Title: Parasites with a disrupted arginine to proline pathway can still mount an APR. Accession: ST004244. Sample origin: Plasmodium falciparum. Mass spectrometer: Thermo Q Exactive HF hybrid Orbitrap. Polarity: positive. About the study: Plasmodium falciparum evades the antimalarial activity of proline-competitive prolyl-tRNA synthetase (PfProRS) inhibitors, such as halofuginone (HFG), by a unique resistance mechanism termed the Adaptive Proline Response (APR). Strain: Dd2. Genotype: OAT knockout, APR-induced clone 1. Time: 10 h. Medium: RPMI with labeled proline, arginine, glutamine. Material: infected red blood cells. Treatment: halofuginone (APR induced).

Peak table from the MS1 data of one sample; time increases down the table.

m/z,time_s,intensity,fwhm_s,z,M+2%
214.090,6,4.9e5,1,1,-
214.090,12,5.8e5,1,1,-
214.090,26,4.5e5,1,1,-
198.185,29,2.9e6,1,-,-
196.170,29,2.3e6,1,-,-
158.027,29,1.5e6,1,-,-
141.000,29,3.0e6,1,1,4
212.074,29,8.3e5,2,1,25
100.076,29,3.2e6,2,1,-
77.039,29,8.9e5,2,1,-
116.107,29,6.4e5,4,-,-
159.030,29,5.8e5,1,-,-
279.093,30,1.1e6,10,1,-
195.088,30,1.1e6,2,-,-
187.225,30,5.3e5,4,-,-
194.154,30,5.2e5,24,-,-
520.509,30,4.0e5,2,1,-
128.144,30,3.2e6,1,-,-
171.186,30,1.8e6,1,-,-
173.201,30,1.6e6,2,-,-
169.170,30,1.1e6,2,-,-
199.189,30,5.4e5,4,-,-
128.144,31,3.4e6,1,-,-
171.186,31,2.2e6,1,-,-
158.027,32,2.0e6,1,-,-
216.085,32,1.2e6,2,-,-
202.236,32,1.5e6,2,-,-
195.088,32,9.4e5,2,-,-
145.170,32,2.7e6,3,-,-
118.123,32,2.2e6,4,1,-
173.201,32,2.0e6,3,-,-
146.154,32,7.0e5,4,-,-
100.112,33,2.9e6,4,-,-
171.185,33,3.1e6,2,-,-
130.159,33,4.2e5,5,-,-
100.076,33,3.0e6,3,-,-
100.112,34,3.0e6,4,1,-
158.027,34,1.4e6,3,-,-
146.154,34,7.8e5,2,-,-
173.201,34,2.0e6,3,1,-
202.236,34,1.5e6,4,-,-
116.107,34,6.4e5,2,-,-
198.185,35,3.7e6,7,1,1
146.154,35,7.7e5,1,-,-
75.100,35,2.2e6,1,1,-
171.186,36,3.5e6,6,1,-
169.170,36,1.5e6,6,-,-
100.076,36,2.8e6,2,-,-
100.076,37,2.6e6,1,-,-
145.170,38,2.3e6,5,-,-
146.154,38,7.8e5,2,-,-
100.076,38,2.6e6,1,-,-
195.088,38,1.1e6,6,-,-
202.236,39,1.3e6,5,-,-
125.090,39,3.9e5,11,-,-
118.123,39,2.0e6,1,-,-
173.201,39,1.8e6,3,-,-
158.027,39,8.3e5,1,-,-
146.154,39,7.7e5,2,1,-
116.107,39,5.9e5,1,-,-
146.154,40,6.2e5,2,-,-
128.144,40,3.4e6,5,-,-
103.131,40,2.7e6,5,-,-
171.186,40,2.6e6,20,-,-
118.123,40,1.7e6,3,-,-
158.027,40,1.0e6,2,-,-
198.185,42,3.7e6,7,-,-
196.170,42,2.9e6,21,-,-
195.088,42,1.2e6,4,-,-
202.236,42,9.6e5,5,-,-
146.154,42,6.7e5,2,-,-
100.076,43,2.8e6,1,-,-
158.027,43,1.3e6,4,-,-
141.000,43,4.0e5,7,1,6
100.076,44,2.7e6,1,-,-
116.107,44,5.5e5,2,-,-
118.123,44,1.8e6,2,-,-
146.154,44,5.8e5,3,-,-
169.170,46,8.3e5,2,-,-
146.154,46,6.1e5,1,-,-
100.112,46,2.1e6,4,-,-
145.170,46,1.9e6,2,-,-
118.123,46,1.5e6,3,-,-
116.107,46,5.1e5,2,-,-
146.154,47,5.6e5,1,-,-
118.065,47,4.3e5,2,-,-
118.123,47,1.5e6,1,-,-
145.170,48,1.7e6,1,-,-
146.154,48,5.9e5,1,-,-
250.988,48,5.2e5,19,-,-
118.065,48,4.2e5,1,-,-
128.144,48,2.7e6,3,-,-
195.088,48,1.2e6,4,-,-
169.170,48,8.0e5,2,1,-
202.236,48,8.7e5,5,-,-
169.170,49,7.4e5,1,-,-
100.076,50,2.7e6,2,-,-
118.123,50,1.4e6,3,-,-
195.088,50,1.3e6,1,-,-
198.185,51,3.5e6,4,-,-
